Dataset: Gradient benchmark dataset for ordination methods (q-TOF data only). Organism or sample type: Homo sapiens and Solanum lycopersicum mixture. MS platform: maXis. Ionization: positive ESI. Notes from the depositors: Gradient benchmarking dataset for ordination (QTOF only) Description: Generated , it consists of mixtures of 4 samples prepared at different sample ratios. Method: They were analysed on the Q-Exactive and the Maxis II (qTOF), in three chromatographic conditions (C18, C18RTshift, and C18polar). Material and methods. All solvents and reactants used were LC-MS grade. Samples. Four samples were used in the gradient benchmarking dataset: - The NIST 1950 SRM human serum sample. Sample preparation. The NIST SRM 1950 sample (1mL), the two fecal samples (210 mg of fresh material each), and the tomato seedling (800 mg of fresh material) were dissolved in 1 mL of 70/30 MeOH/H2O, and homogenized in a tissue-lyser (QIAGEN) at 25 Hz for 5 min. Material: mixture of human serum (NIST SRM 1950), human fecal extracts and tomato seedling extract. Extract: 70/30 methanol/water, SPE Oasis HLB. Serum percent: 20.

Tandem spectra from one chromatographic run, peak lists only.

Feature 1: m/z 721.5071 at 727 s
{183.0317, 63}
{187.0265, 46}
{197.0497, 46}
{201.0395, 100}
{203.0329, 33}
{215.0569, 41}
{223.0992, 38}
{361.2026, 49}
{379.2166, 85}
{497.3087, 33}

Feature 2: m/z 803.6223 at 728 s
{361.2730, 4}
{405.2967, 60}
{406.2990, 19}
{421.2916, 100}
{422.2964, 22}
{423.2902, 5}

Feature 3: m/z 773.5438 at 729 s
{241.1976, 28}
{259.2028, 99}
{260.2079, 28}
{333.2392, 60}
{334.2462, 24}
{335.2581, 100}
{336.2602, 32}
{405.2973, 24}
{611.4666, 96}
{612.4677, 50}

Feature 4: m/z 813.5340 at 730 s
{184.0703, 52}
{185.1339, 10}
{186.9445, 17}
{317.2062, 10}
{337.2771, 12}
{419.2741, 14}
{519.2961, 100}
{520.2950, 13}
{535.2870, 55}
{536.2866, 21}

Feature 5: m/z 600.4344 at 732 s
{133.1003, 20}
{145.1005, 22}
{165.0913, 57}
{181.1227, 23}
{203.1431, 47}
{221.1546, 100}
{325.2189, 17}
{340.2380, 25}
{352.2393, 18}
{440.2945, 22}

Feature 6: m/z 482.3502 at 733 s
{165.0913, 10}
{186.0648, 26}
{187.0711, 16}
{202.0643, 10}
{209.8743, 9}
{319.2609, 100}
{320.2695, 23}
{332.9874, 9}
{399.7921, 8}

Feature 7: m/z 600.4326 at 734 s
{145.0993, 16}
{165.0904, 61}
{181.1217, 12}
{203.1430, 32}
{221.1533, 100}
{222.1567, 15}
{247.1686, 18}
{287.1995, 13}
{340.2397, 21}
{440.2932, 14}

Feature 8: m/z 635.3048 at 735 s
{473.1976, 12}
{487.2133, 7}
{547.2759, 13}
{575.2653, 100}
{576.2751, 21}
{577.2627, 11}
{589.2397, 9}
{607.2893, 21}
{608.3033, 5}
{633.4644, 8}

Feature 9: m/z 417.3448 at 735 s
{147.1164, 12}
{151.0745, 100}
{152.0797, 14}
{161.1325, 62}
{165.0912, 10}
{177.0900, 15}
{191.1062, 29}
{192.1091, 10}
{255.2104, 47}
{273.2195, 52}

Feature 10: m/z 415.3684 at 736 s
{151.0745, 100}
{152.0783, 9}
{161.1332, 6}
{177.0912, 12}
{191.1063, 32}
{192.1091, 3}
{205.1222, 8}
{255.2118, 6}
{273.2199, 8}

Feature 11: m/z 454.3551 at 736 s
{123.0377, 38}
{172.0496, 96}
{173.1369, 29}
{200.1975, 24}
{207.1022, 27}
{209.0807, 24}
{213.0908, 32}
{283.2622, 25}
{305.2798, 100}
{306.2993, 25}

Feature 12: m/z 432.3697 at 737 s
{150.0667, 22}
{151.0749, 100}
{152.0787, 15}
{164.0819, 4}
{177.0905, 4}
{189.0905, 3}
{191.1061, 30}
{205.1222, 4}
{414.3507, 55}
{415.3499, 13}

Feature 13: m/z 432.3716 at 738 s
{122.0730, 3}
{150.0667, 23}
{151.0746, 100}
{152.0802, 15}
{191.1065, 31}
{192.1111, 3}
{205.1226, 3}
{414.3481, 45}
{415.3525, 13}

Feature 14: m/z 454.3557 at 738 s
{113.0501, 13}
{151.0741, 12}
{172.0490, 100}
{190.0584, 14}
{200.1954, 11}
{201.1604, 12}
{205.1562, 15}
{213.0865, 26}
{295.1566, 15}
{305.2819, 66}

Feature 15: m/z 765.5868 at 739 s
{309.2588, 19}
{337.2536, 16}
{339.2684, 7}
{355.2636, 60}
{356.2672, 16}
{357.2788, 100}
{358.2834, 19}
{373.2735, 15}
{729.5478, 16}
{730.5510, 8}

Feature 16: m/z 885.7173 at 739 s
{454.3425, 100}
{455.3456, 32}
{456.3473, 4}

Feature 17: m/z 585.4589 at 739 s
{109.1002, 100}
{119.0859, 39}
{133.1009, 61}
{145.1022, 63}
{147.1142, 43}
{157.0988, 47}
{159.1147, 50}
{171.1163, 56}
{197.1326, 39}
{221.1515, 58}

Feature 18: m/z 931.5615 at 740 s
{187.0359, 9}
{336.2656, 8}
{653.3098, 100}
{654.3124, 24}
{655.3134, 8}
{681.3391, 56}
{682.3484, 25}
{683.3400, 8}
{769.4517, 10}
{769.4884, 18}

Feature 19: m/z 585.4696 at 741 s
{109.1016, 46}
{133.0999, 100}
{135.1136, 58}
{147.1157, 44}
{159.1171, 61}
{161.1327, 36}
{173.1303, 59}
{187.1467, 38}
{215.1784, 51}
{558.0109, 37}

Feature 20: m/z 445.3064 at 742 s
{109.0988, 23}
{137.1342, 14}
{148.1162, 14}
{165.0906, 100}
{166.0955, 19}
{177.0878, 13}
{179.1439, 18}
{205.1232, 19}
{231.1351, 13}
{385.2707, 43}

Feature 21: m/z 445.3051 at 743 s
{81.0674, 18}
{109.1003, 15}
{131.0832, 15}
{137.0909, 17}
{165.0918, 100}
{177.1258, 16}
{191.1051, 20}
{203.1057, 16}
{205.1188, 30}
{385.2748, 98}

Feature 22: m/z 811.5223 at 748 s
{184.0737, 100}
{357.2767, 53}
{381.3093, 19}
{382.3225, 19}
{399.3255, 36}
{519.2836, 47}
{520.3074, 19}
{533.2670, 24}
{773.5889, 18}
{809.5113, 22}

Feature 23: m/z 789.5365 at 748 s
{184.0729, 100}
{219.1749, 82}
{275.2010, 34}
{335.2587, 70}
{336.2610, 25}
{349.2369, 22}
{407.3085, 20}
{609.4514, 33}
{787.1474, 15}
{787.5453, 19}

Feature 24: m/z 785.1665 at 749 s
{184.0728, 100}
{219.1741, 21}
{275.1947, 6}
{312.2892, 8}
{335.2586, 15}
{349.2344, 5}
{524.5042, 35}
{525.4993, 11}
{526.5055, 7}
{609.4589, 8}

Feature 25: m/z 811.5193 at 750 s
{184.0723, 93}
{315.1949, 53}
{335.2561, 31}
{357.2775, 20}
{519.2930, 100}
{520.3022, 54}
{521.2861, 19}
{533.2701, 83}
{534.2781, 34}
{808.5322, 27}

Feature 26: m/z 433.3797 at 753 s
{123.0798, 4}
{151.0751, 100}
{152.0799, 11}
{191.1067, 18}
{205.1225, 6}

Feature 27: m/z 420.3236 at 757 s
{108.0439, 32}
{110.0595, 21}
{136.0380, 100}
{137.0415, 8}
{138.0565, 7}
{151.0717, 9}
{154.0485, 16}
{206.0760, 11}
{234.1154, 9}
{402.2995, 11}

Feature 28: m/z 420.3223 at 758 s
{108.0431, 13}
{110.0576, 7}
{136.0382, 100}
{137.0404, 9}
{154.0495, 11}
{234.1129, 4}
{267.2725, 3}
{376.3157, 4}
{402.3015, 15}
{403.3019, 3}

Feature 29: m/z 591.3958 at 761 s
{104.1060, 11}
{142.9378, 45}
{204.0483, 31}
{206.0636, 100}
{307.0739, 46}
{308.0711, 14}
{470.3436, 73}
{471.3464, 31}
{498.3345, 9}
{573.3763, 10}

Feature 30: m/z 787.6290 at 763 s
{125.0198, 7}
{184.0733, 75}
{185.0779, 7}
{313.2773, 4}
{405.2973, 100}
{406.3010, 22}
{407.3017, 5}
{524.5062, 13}
{525.5025, 6}
{785.5277, 4}
